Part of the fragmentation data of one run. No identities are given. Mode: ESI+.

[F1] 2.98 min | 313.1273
MZ:
101.0589; 109.0602; 129.0878; 152.9487; 162.0621; 181.0585; 186.8946; 191.0861; 203.0226; 209.0771; 213.0735; 237.0755; 237.1103; 241.1624; 311.1057; 311.1756; 311.2865; 313.1255
Height:
9; 8; 7; 9; 7; 9; 9; 9; 9; 18; 15; 12; 12; 8; 12; 12; 7; 100

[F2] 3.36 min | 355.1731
MZ:
89.0838; 115.0515; 122.1029; 148.0439; 184.0758; 195.1019; 202.0372; 227.0856; 241.1032; 242.1124; 252.1330; 277.1464; 285.1698; 288.9197; 303.1881; 314.2045; 336.2240; 355.1750
Height:
7; 8; 8; 7; 7; 8; 7; 12; 9; 7; 7; 8; 8; 9; 7; 11; 10; 100

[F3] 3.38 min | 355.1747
MZ:
109.0987; 144.9172; 196.0395; 207.8461; 213.0762; 225.0956; 251.1211; 267.1602; 271.1618; 285.1750; 295.1588; 309.1970; 315.0054; 320.8000; 333.8665; 336.0593; 353.0816; 355.1733
Height:
7; 7; 6; 8; 12; 6; 7; 6; 6; 6; 6; 7; 6; 6; 8; 6; 8; 100

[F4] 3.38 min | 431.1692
MZ:
95.9082; 97.0087; 191.0667; 226.9417; 239.0872; 241.1053; 242.1102; 270.1991; 282.1783; 303.1828; 317.8411; 351.1919; 370.1989; 399.1851; 428.2321; 429.1636; 429.2432; 431.1678
Height:
8; 7; 9; 7; 7; 16; 9; 10; 9; 11; 8; 8; 8; 7; 8; 7; 8; 100

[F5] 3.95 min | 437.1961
MZ:
154.9588; 157.1042; 161.1285; 187.0061; 226.0163; 229.1719; 235.0999; 247.0767; 289.1548; 299.2042; 311.1319; 313.2030; 329.1848; 333.1791; 399.2131; 409.7237; 420.7096; 437.1951
Height:
5; 4; 4; 3; 5; 4; 4; 4; 5; 5; 4; 4; 4; 4; 4; 4; 4; 100

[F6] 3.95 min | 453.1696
MZ:
119.0823; 150.9541; 191.1081; 195.1044; 243.1414; 257.9842; 299.2039; 320.1802; 341.1609; 341.2014; 348.0549; 375.2053; 388.0310; 397.2471; 401.3752; 431.2620; 435.9990; 453.1685
Height:
9; 8; 10; 7; 9; 8; 9; 13; 9; 8; 8; 10; 7; 8; 8; 8; 7; 100

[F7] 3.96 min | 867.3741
MZ:
110.1144; 226.9478; 242.9180; 273.1793; 276.0935; 294.7692; 345.9343; 370.3636; 372.3734; 417.1452; 437.1993; 453.1698; 454.1744; 455.1628; 456.1602; 596.8312; 626.9930; 853.3470
Height:
5; 6; 5; 5; 5; 7; 5; 5; 5; 5; 10; 100; 22; 18; 5; 5; 6; 5

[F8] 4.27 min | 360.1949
MZ:
102.1200; 105.0694; 140.0545; 149.0918; 171.0277; 171.9686; 206.1054; 211.1128; 229.0636; 250.9144; 260.0824; 271.1850; 285.1383; 299.1803; 301.2317; 350.2305; 351.2108; 360.1942
Height:
7; 7; 7; 8; 7; 7; 7; 7; 8; 7; 7; 8; 7; 7; 9; 8; 7; 100

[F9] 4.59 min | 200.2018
MZ:
100.0748; 102.0918; 102.9462; 103.9567; 121.8608; 122.0553; 128.9430; 130.1208; 139.8306; 143.9938; 149.0941; 158.0034; 166.8241; 172.9746; 174.9741; 179.9566; 200.1997
Height:
7; 16; 9; 7; 7; 7; 10; 6; 7; 7; 8; 6; 7; 7; 6; 6; 100

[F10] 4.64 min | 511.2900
MZ:
127.8651; 158.9532; 222.1759; 223.1829; 269.1437; 277.1639; 278.1743; 309.1133; 310.1919; 368.1953; 378.9193; 397.1481; 436.1571; 477.3931; 488.4626; 492.3277; 508.0485; 511.2877
Height:
5; 5; 5; 6; 6; 7; 5; 5; 6; 6; 5; 5; 5; 6; 5; 5; 5; 100

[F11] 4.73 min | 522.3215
MZ:
102.0315; 234.9015; 238.1208; 243.9426; 382.2481; 385.8815; 408.4796; 417.0882; 418.8459; 434.1391; 436.2690; 453.2417; 459.3977; 480.2845; 481.4192; 489.4832; 504.3290; 522.3212
Height:
8; 8; 11; 10; 11; 9; 9; 9; 8; 7; 8; 8; 7; 7; 10; 8; 8; 100

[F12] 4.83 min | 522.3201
MZ:
187.0931; 226.9537; 238.1199; 285.1783; 289.1546; 334.1829; 338.2189; 353.2175; 382.2361; 396.7314; 426.4848; 444.5007; 463.1163; 506.3186; 507.4919; 509.5114; 520.2946; 522.3182
Height:
8; 7; 11; 6; 6; 7; 7; 8; 11; 7; 7; 8; 6; 11; 10; 7; 20; 100

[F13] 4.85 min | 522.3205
MZ:
137.0627; 273.1670; 308.0396; 312.1154; 322.2238; 335.1987; 357.7113; 379.2405; 382.2266; 402.4323; 417.1002; 417.2953; 429.8452; 485.7124; 506.3176; 508.0121; 520.2966; 522.3182
Height:
5; 5; 5; 5; 7; 5; 5; 6; 6; 5; 5; 5; 6; 6; 9; 5; 7; 100

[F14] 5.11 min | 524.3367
MZ:
271.1519; 274.1885; 279.1341; 281.0994; 313.2169; 331.2207; 382.2337; 383.2383; 384.2256; 417.2791; 436.2897; 457.0757; 473.7686; 506.3232; 507.3289; 508.3254; 522.3111; 524.3333
Height:
6; 6; 6; 6; 6; 6; 58; 18; 6; 7; 6; 7; 6; 16; 6; 7; 28; 100

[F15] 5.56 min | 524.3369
MZ:
135.0665; 168.0813; 172.0627; 187.0907; 254.1532; 261.0946; 276.9775; 289.1957; 315.2214; 343.2304; 377.1783; 382.2374; 383.2346; 506.3250; 507.1701; 507.3212; 522.3200; 524.3365
Height:
8; 9; 9; 8; 12; 8; 8; 9; 9; 10; 8; 49; 19; 54; 9; 28; 29; 100

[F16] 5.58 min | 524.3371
MZ:
133.1074; 159.0812; 163.0339; 279.9396; 293.2064; 300.1411; 314.2089; 377.1664; 382.2342; 383.2354; 436.2796; 461.2384; 492.3189; 506.3224; 507.3303; 508.3395; 522.3223; 524.3347
Height:
6; 8; 7; 9; 6; 7; 9; 7; 40; 18; 8; 8; 7; 78; 15; 7; 8; 100

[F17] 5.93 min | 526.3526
MZ:
195.1019; 204.9044; 205.1210; 265.1558; 315.2002; 368.0352; 382.2365; 383.2350; 383.2750; 384.2391; 421.5106; 477.9416; 506.3190; 507.3314; 510.3382; 523.3135; 524.3365; 526.3495
Height:
4; 4; 4; 4; 5; 4; 41; 6; 5; 5; 4; 4; 11; 7; 4; 5; 14; 100

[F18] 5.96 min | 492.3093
MZ:
113.0533; 133.0591; 142.9544; 241.0914; 290.1673; 296.1853; 302.1474; 330.1819; 354.9425; 357.1394; 365.1419; 381.1926; 413.2680; 424.1780; 425.7823; 463.0691; 489.2629; 492.3126
Height:
7; 7; 7; 7; 7; 6; 8; 6; 7; 6; 7; 6; 5; 6; 6; 7; 6; 100

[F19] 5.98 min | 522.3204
MZ:
124.0832; 160.0689; 210.0844; 212.1199; 275.0755; 380.1516; 380.2176; 381.2251; 382.2317; 389.9420; 474.2991; 486.8882; 504.3081; 505.3135; 506.3229; 507.3031; 520.2985; 522.3188
Height:
6; 6; 7; 6; 6; 6; 22; 7; 38; 7; 17; 6; 43; 13; 12; 8; 13; 100

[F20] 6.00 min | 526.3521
MZ:
144.1466; 244.1568; 298.0959; 300.7615; 382.2351; 383.2394; 417.6773; 428.0601; 505.3085; 506.3266; 507.3211; 508.3306; 509.3448; 520.6812; 523.3250; 524.2352; 524.3253; 526.3489
Height:
4; 4; 3; 4; 40; 12; 4; 3; 4; 11; 9; 7; 5; 3; 13; 4; 21; 100

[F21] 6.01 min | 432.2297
MZ:
122.0607; 147.0837; 221.1416; 253.1921; 285.1825; 300.8857; 335.0199; 347.2639; 357.1843; 361.1900; 365.7013; 372.1769; 385.6661; 396.2559; 396.3149; 424.8297; 430.6660; 432.2264
Height:
4; 3; 3; 4; 4; 4; 5; 3; 4; 4; 3; 4; 4; 4; 4; 3; 4; 100

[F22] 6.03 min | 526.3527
MZ:
273.1676; 275.9376; 324.1771; 370.1984; 378.8992; 382.2327; 383.2433; 389.2545; 402.7793; 476.3231; 505.7220; 506.3167; 507.2538; 523.1045; 523.2183; 523.3076; 524.3273; 526.3502
Height:
6; 8; 6; 7; 7; 31; 11; 8; 7; 7; 7; 6; 7; 6; 6; 9; 7; 100

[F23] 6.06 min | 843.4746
MZ:
432.2271; 433.2295; 434.2247; 435.2258
Height:
100; 29; 41; 10

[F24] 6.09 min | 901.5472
MZ:
407.1895; 425.1421; 432.1541; 432.2257; 432.2917; 433.2408; 434.2217; 464.2307; 482.5029; 485.8091; 490.2437; 491.7138; 492.3057; 493.3142; 494.3076; 528.2158; 553.4241; 677.2841
Height:
4; 4; 4; 22; 5; 4; 10; 4; 5; 4; 4; 5; 100; 39; 5; 4; 4; 4

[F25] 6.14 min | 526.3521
MZ:
118.1233; 261.1425; 314.2159; 330.3160; 346.8381; 365.2263; 382.2350; 383.1265; 383.2383; 384.2430; 398.8076; 505.3320; 506.3222; 506.4022; 507.3259; 508.3434; 524.3320; 526.3503
Height:
5; 5; 8; 5; 5; 6; 77; 6; 20; 7; 6; 6; 22; 5; 7; 12; 70; 100

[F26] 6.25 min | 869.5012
MZ:
446.2433; 447.2473; 448.2411; 449.2426
Height:
100; 26; 31; 9

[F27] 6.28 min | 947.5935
MZ:
446.2445; 447.2476; 448.2420; 449.2445; 506.3197; 524.3353; 525.3398
Height:
100; 24; 36; 7; 3; 24; 9

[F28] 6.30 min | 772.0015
MZ:
262.1498; 441.2780; 450.2754; 450.7801; 452.2494; 484.3365; 503.3166; 504.3153; 512.3208; 512.8173; 513.8162; 521.3269; 521.8265; 522.3304; 522.8298; 523.3481; 524.3356; 771.9995
Height:
4; 5; 9; 7; 6; 5; 8; 3; 16; 14; 4; 100; 47; 26; 9; 6; 7; 12

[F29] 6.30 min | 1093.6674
MZ:
506.3250; 524.3344; 525.3375; 526.3414; 592.3223; 593.3287
Height:
4; 100; 38; 8; 23; 10

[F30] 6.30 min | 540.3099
MZ:
140.1370; 237.2228; 251.1827; 262.1505; 301.1386; 394.8909; 398.2002; 424.2527; 438.2423; 449.4202; 470.2628; 470.3146; 494.2068; 522.3055; 538.1290; 540.3113
Height:
7; 5; 8; 7; 7; 6; 7; 7; 6; 8; 6; 6; 7; 11; 6; 100

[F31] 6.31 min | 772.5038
MZ:
256.1732; 257.1649; 441.2699; 450.2791; 450.7815; 452.2437; 503.3174; 503.8130; 504.3300; 512.3194; 512.8178; 513.3295; 521.3262; 521.8258; 522.3282; 522.8297; 524.3265; 772.4986
Height:
5; 5; 4; 12; 12; 6; 15; 7; 5; 29; 28; 7; 100; 76; 35; 9; 6; 22

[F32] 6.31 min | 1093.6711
MZ:
506.3256; 524.3336; 525.3385; 526.3384; 592.3205; 593.3251
Height:
4; 100; 30; 7; 22; 10

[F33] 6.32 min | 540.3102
MZ:
207.1809; 240.1557; 266.1317; 284.1239; 355.0288; 369.1808; 398.2034; 424.3965; 461.1909; 470.2446; 490.0028; 506.3276; 508.2812; 509.0757; 523.3007; 527.6119; 537.3710; 540.3094
Height:
6; 5; 5; 5; 5; 5; 5; 3; 4; 6; 5; 6; 4; 5; 5; 4; 4; 100

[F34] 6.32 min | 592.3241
MZ:
163.9014; 226.0581; 251.1475; 340.8997; 375.9225; 382.2321; 383.2418; 398.1875; 484.3317; 494.5687; 506.3240; 507.3235; 508.3233; 520.3002; 524.3325; 525.3369; 526.3521; 527.3605
Height:
6; 6; 6; 5; 6; 19; 5; 6; 6; 5; 82; 41; 5; 6; 100; 33; 8; 8

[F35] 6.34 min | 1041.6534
MZ:
416.2121; 452.2480; 453.2488; 458.2679; 470.2612; 506.3249; 522.2925; 524.3331; 528.3066; 540.3085; 541.3098; 542.3146; 543.3099; 881.5319
Height:
3; 15; 5; 4; 4; 3; 7; 6; 5; 100; 35; 12; 4; 4

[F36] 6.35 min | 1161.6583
MZ:
506.3268; 524.3342; 525.3361; 526.3409
Height:
6; 100; 40; 11

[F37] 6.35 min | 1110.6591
MZ:
382.2350; 466.2228; 471.2512; 506.3172; 511.3015; 520.2338; 521.1431; 522.2683; 524.3347; 525.3431; 526.3506; 540.3051; 544.2794; 546.3096; 608.2963; 609.3094; 610.3137; 611.3232
Height:
7; 6; 7; 9; 6; 12; 7; 8; 100; 49; 12; 11; 8; 7; 19; 61; 25; 7

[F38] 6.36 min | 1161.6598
MZ:
506.3181; 524.3362; 525.3406; 526.3389; 528.3068; 660.2998
Height:
4; 100; 36; 14; 3; 4

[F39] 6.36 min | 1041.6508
MZ:
404.2016; 404.2280; 426.2435; 452.2544; 453.2502; 470.2734; 510.3000; 522.3015; 540.3084; 540.7780; 540.9631; 541.3123; 542.3152; 543.3128; 544.3133; 546.3215; 881.5362; 887.5556
Height:
4; 6; 4; 6; 5; 5; 4; 7; 100; 4; 4; 36; 18; 5; 6; 4; 6; 4

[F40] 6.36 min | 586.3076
MZ:
121.0671; 266.1505; 284.1559; 293.1830; 345.2357; 361.1989; 398.2168; 416.1967; 452.2479; 453.2513; 454.2732; 456.2454; 470.2565; 471.2607; 507.3363; 522.2894; 523.2899; 583.3228
Height:
8; 25; 11; 10; 8; 17; 12; 11; 100; 30; 12; 8; 17; 12; 10; 32; 12; 10

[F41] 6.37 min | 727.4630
MZ:
118.9827; 135.0827; 175.0570; 240.1502; 242.1219; 382.2347; 382.2710; 434.3226; 465.8669; 466.3347; 467.3318; 468.2756; 468.3321; 507.3216; 524.3328; 525.3329; 672.9469; 727.4615
Height:
7; 7; 7; 8; 7; 9; 9; 8; 7; 26; 12; 7; 10; 9; 11; 21; 7; 100

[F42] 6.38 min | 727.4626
MZ:
239.1484; 256.1633; 257.1524; 392.6874; 445.1777; 466.3291; 467.3256; 471.2390; 479.2307; 506.3347; 521.3246; 524.3329; 525.3302; 544.5751; 666.2262; 673.7938; 688.3888; 727.4653
Height:
5; 5; 5; 4; 4; 13; 4; 4; 4; 4; 6; 14; 8; 4; 4; 4; 4; 100

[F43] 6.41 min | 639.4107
MZ:
109.1018; 185.1358; 215.0932; 256.1656; 266.0964; 272.1561; 284.1546; 377.3561; 401.7785; 505.2564; 510.3167; 524.3349; 525.3615; 550.3722; 555.2528; 620.3931; 637.4445; 639.4086
Height:
7; 6; 6; 6; 6; 7; 8; 8; 10; 7; 6; 10; 8; 7; 7; 8; 6; 100

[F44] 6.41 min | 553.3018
MZ:
161.0680; 183.1104; 213.1071; 223.1002; 268.1135; 283.0017; 301.2146; 369.0667; 370.0883; 372.1702; 384.1599; 419.2539; 454.4422; 468.2252; 518.2965; 527.4437; 551.3560; 553.2984
Height:
11; 10; 10; 8; 8; 9; 9; 10; 9; 8; 8; 11; 9; 13; 9; 10; 22; 100

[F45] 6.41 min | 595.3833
MZ:
139.0764; 171.0578; 251.8107; 358.2241; 382.2362; 502.5060; 506.3215; 507.3315; 508.3325; 509.2761; 515.5860; 523.2971; 524.3337; 525.3380; 526.3248; 526.3544; 569.0216; 595.3791
Height:
8; 9; 8; 8; 20; 8; 48; 24; 14; 13; 9; 9; 100; 46; 25; 12; 8; 68

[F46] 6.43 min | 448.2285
MZ:
72.9116; 121.1020; 124.0790; 161.0949; 167.1047; 180.1038; 236.1052; 245.1505; 249.0548; 256.7902; 299.1938; 302.1548; 385.0263; 385.3192; 410.2631; 411.2641; 446.2436; 448.2236
Height:
3; 3; 3; 3; 3; 3; 3; 3; 3; 3; 3; 3; 3; 3; 4; 3; 60; 100

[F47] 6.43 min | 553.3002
MZ:
130.1551; 258.0227; 265.1349; 269.1144; 285.1552; 303.1450; 344.2634; 358.0809; 385.1708; 394.1752; 425.2088; 499.7881; 524.3218; 527.9602; 544.2216; 551.2783; 551.3550; 553.2977
Height:
5; 5; 5; 6; 6; 6; 6; 5; 5; 5; 6; 6; 6; 5; 5; 7; 32; 100

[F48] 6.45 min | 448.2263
MZ:
124.1144; 135.0778; 161.1335; 180.1009; 199.8476; 208.0212; 250.1740; 288.1947; 289.1945; 291.1953; 335.1745; 343.8976; 401.7740; 410.2630; 412.2315; 440.3649; 446.2425; 448.2233
Height:
1; 2; 2; 2; 1; 2; 2; 1; 3; 2; 2; 1; 1; 2; 2; 2; 24; 100

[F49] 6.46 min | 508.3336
MZ:
506.3241; 508.3287
Height:
100; 10

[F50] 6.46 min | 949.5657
MZ:
382.2326; 446.2444; 447.2417; 448.2239; 449.2257; 450.2187; 451.2202; 506.3248; 507.3321; 524.3330; 525.3373; 526.3448; 527.3458
Height:
3; 16; 6; 38; 12; 6; 6; 16; 4; 100; 22; 15; 5

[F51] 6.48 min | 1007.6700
MZ:
506.3236; 507.3283; 508.3264; 524.3356; 525.3343; 526.3422
Height:
100; 35; 9; 17; 6; 4

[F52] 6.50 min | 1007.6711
MZ:
506.3252; 507.3289; 508.3263; 524.3353; 525.3371
Height:
100; 39; 9; 17; 5

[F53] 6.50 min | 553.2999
MZ:
111.0376; 142.0568; 153.1238; 155.0674; 171.0617; 172.0707; 200.1008; 215.0894; 256.1727; 289.1317; 349.2448; 371.0964; 445.3206; 520.2304; 536.6946; 538.2772; 551.3559; 553.2982
Height:
3; 4; 4; 5; 4; 3; 3; 3; 4; 4; 4; 3; 4; 5; 4; 6; 100; 20

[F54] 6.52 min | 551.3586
MZ:
111.0458; 127.0351; 129.0856; 197.0694; 199.0994; 213.0751; 217.1442; 244.1388; 259.1109; 340.0777; 425.2103; 465.2444; 466.2447; 534.2485; 548.7859; 549.2662; 549.4295; 551.3527
Height:
7; 6; 6; 8; 9; 7; 7; 6; 8; 6; 7; 7; 8; 7; 7; 7; 6; 100

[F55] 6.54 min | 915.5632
MZ:
218.1542; 301.2111; 336.1145; 383.2399; 422.3199; 432.2214; 433.2229; 434.2206; 483.0501; 504.3070; 506.1665; 506.3251; 507.3276; 508.3389; 509.3057; 525.3404; 526.3483; 645.2849
Height:
7; 5; 5; 6; 5; 16; 6; 11; 6; 9; 5; 100; 44; 7; 5; 5; 6; 5

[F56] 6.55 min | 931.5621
MZ:
433.2477; 434.2377; 446.2466; 448.2327; 506.3238; 507.3285; 508.3300; 524.3342
Height:
3; 4; 10; 6; 100; 27; 9; 7

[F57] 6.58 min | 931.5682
MZ:
149.0603; 295.1524; 299.7346; 382.2372; 432.2287; 433.2369; 447.2361; 448.2407; 504.3070; 505.3162; 506.3246; 507.3298; 508.3284; 524.3376; 525.3359; 526.3454; 634.1354; 673.0446
Height:
5; 5; 6; 6; 24; 8; 8; 12; 6; 8; 100; 46; 6; 7; 8; 5; 5; 6

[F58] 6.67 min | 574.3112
MZ:
506.3219; 507.3259; 508.3339
Height:
100; 35; 12

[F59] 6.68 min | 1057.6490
MZ:
506.3224; 507.3269; 508.3298; 522.2927; 574.3051; 575.3152
Height:
100; 34; 10; 3; 9; 7

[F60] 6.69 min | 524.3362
MZ:
155.0208; 203.1021; 204.1017; 211.1996; 288.8640; 382.2324; 383.2440; 396.6526; 398.1920; 436.2840; 467.7411; 493.2645; 496.2722; 506.3259; 507.3287; 508.3299; 522.2985; 524.3359
Height:
4; 3; 3; 3; 3; 11; 4; 3; 4; 4; 3; 3; 5; 34; 27; 7; 57; 100

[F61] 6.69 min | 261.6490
MZ:
127.9867; 139.8826; 140.0592; 147.8187; 148.0506; 152.0468; 166.8372; 169.0981; 183.1238; 209.0474; 222.1435; 227.0628; 238.1155; 246.1313; 252.1240; 252.8950; 255.1502; 259.2790
Height:
39; 45; 38; 41; 45; 36; 39; 50; 37; 61; 37; 39; 45; 50; 100; 39; 38; 37

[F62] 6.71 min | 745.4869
MZ:
256.1730; 466.3328; 467.3417; 503.3163; 503.8174; 504.3200; 504.8211; 505.3169; 522.2943; 745.4814
Height:
5; 3; 3; 100; 64; 28; 6; 4; 6; 15

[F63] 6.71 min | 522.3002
MZ:
134.0530; 167.8363; 196.0677; 230.2431; 273.7839; 275.1952; 280.1331; 318.2250; 366.6812; 382.2354; 415.2619; 450.5138; 487.2850; 499.4815; 506.3232; 507.3181; 507.3432; 522.2991
Height:
4; 5; 4; 5; 5; 6; 4; 4; 5; 8; 4; 4; 4; 4; 45; 5; 8; 100

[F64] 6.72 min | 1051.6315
MZ:
506.3253; 507.3242; 522.2890; 523.2883; 524.2922; 540.3032; 565.2806; 568.2940; 569.3035; 570.2991; 574.3118; 1005.6345; 1007.6274
Height:
100; 11; 43; 16; 8; 4; 4; 34; 12; 4; 10; 5; 3

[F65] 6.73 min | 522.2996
MZ:
161.0602; 185.0976; 238.1522; 289.2021; 380.1517; 382.2352; 382.2750; 383.1693; 383.2419; 411.2275; 415.6547; 470.5254; 484.1655; 488.3259; 506.3234; 507.3265; 508.3370; 522.2997
Height:
7; 6; 6; 8; 6; 26; 13; 5; 15; 7; 5; 5; 7; 6; 68; 32; 7; 100

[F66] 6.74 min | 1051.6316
MZ:
437.2337; 504.5731; 506.3236; 507.3193; 510.5994; 515.3323; 522.2882; 523.2878; 524.2871; 540.3008; 564.2736; 565.2714; 568.2910; 569.2972; 570.2985; 574.3173; 1005.6291; 1006.6371
Height:
5; 4; 100; 15; 4; 4; 61; 29; 6; 12; 6; 4; 28; 15; 5; 8; 7; 5

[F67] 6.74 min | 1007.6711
MZ:
506.3241; 507.3249; 508.3283; 509.3355; 522.2979; 523.3024; 524.3271; 525.3380; 526.3461
Height:
100; 30; 8; 3; 41; 17; 16; 6; 8

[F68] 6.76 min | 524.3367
MZ:
174.0915; 233.1782; 236.1660; 278.1460; 314.2040; 323.6723; 382.2324; 406.2863; 407.0529; 424.9860; 506.3236; 507.3249; 508.3410; 509.3702; 520.0960; 522.3000; 522.6058; 524.3342
Height:
4; 4; 5; 4; 7; 4; 12; 4; 4; 4; 26; 18; 6; 4; 4; 38; 4; 100

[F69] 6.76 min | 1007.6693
MZ:
506.3244; 507.3288; 508.3300; 509.3283; 522.2967; 523.2990; 524.3329; 525.3392; 526.3525; 527.3499
Height:
100; 33; 3; 4; 54; 13; 18; 5; 6; 3

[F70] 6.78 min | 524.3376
MZ:
77.0560; 174.0917; 280.1461; 284.0672; 360.8768; 364.2305; 382.2340; 448.2771; 481.3279; 506.3250; 507.3265; 508.3275; 508.5375; 509.3461; 521.0092; 521.9318; 522.2960; 524.3333
Height:
3; 3; 4; 4; 3; 4; 13; 3; 3; 27; 9; 5; 4; 4; 3; 4; 30; 100

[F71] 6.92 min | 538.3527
MZ:
90.9816; 134.0552; 137.0606; 173.8398; 174.0866; 255.0678; 396.2490; 398.2626; 412.7510; 434.2433; 471.1377; 498.4854; 502.2651; 520.3365; 521.3441; 522.0003; 522.3267; 538.3518
Height:
9; 8; 9; 8; 10; 11; 11; 8; 10; 8; 12; 9; 11; 51; 10; 9; 9; 100

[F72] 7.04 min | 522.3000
MZ:
174.0944; 174.9937; 215.0932; 221.1451; 236.1389; 285.2224; 292.2021; 382.1808; 382.2242; 383.2462; 392.3401; 397.2396; 412.2296; 503.3474; 506.3291; 519.0670; 520.3388; 522.2971
Height:
14; 7; 9; 9; 8; 8; 7; 10; 10; 9; 7; 7; 7; 7; 12; 7; 75; 100

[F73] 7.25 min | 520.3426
MZ:
187.0957; 195.0430; 214.1014; 216.1021; 233.0807; 239.1234; 250.9140; 273.1771; 336.2268; 376.1537; 387.4113; 441.3171; 477.3184; 500.7129; 512.8949; 518.0143; 518.1968; 520.3397
Height:
3; 3; 4; 4; 4; 4; 3; 12; 4; 3; 3; 3; 4; 3; 3; 3; 8; 100

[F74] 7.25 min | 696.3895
MZ:
106.0732; 147.0427; 238.1089; 251.1788; 267.1487; 311.9183; 322.2164; 333.2519; 377.2083; 415.1958; 488.3170; 490.3312; 504.3214; 505.3093; 506.3250; 507.3336; 630.3632; 696.3854
Height:
6; 8; 6; 7; 8; 6; 7; 6; 7; 7; 12; 10; 15; 10; 27; 16; 10; 100

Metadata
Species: Cyanobacteria
Mass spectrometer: maXis
Method: maXis instrument
Project: Cyanobacterial collection Plate31
Keywords: cyanobacteria
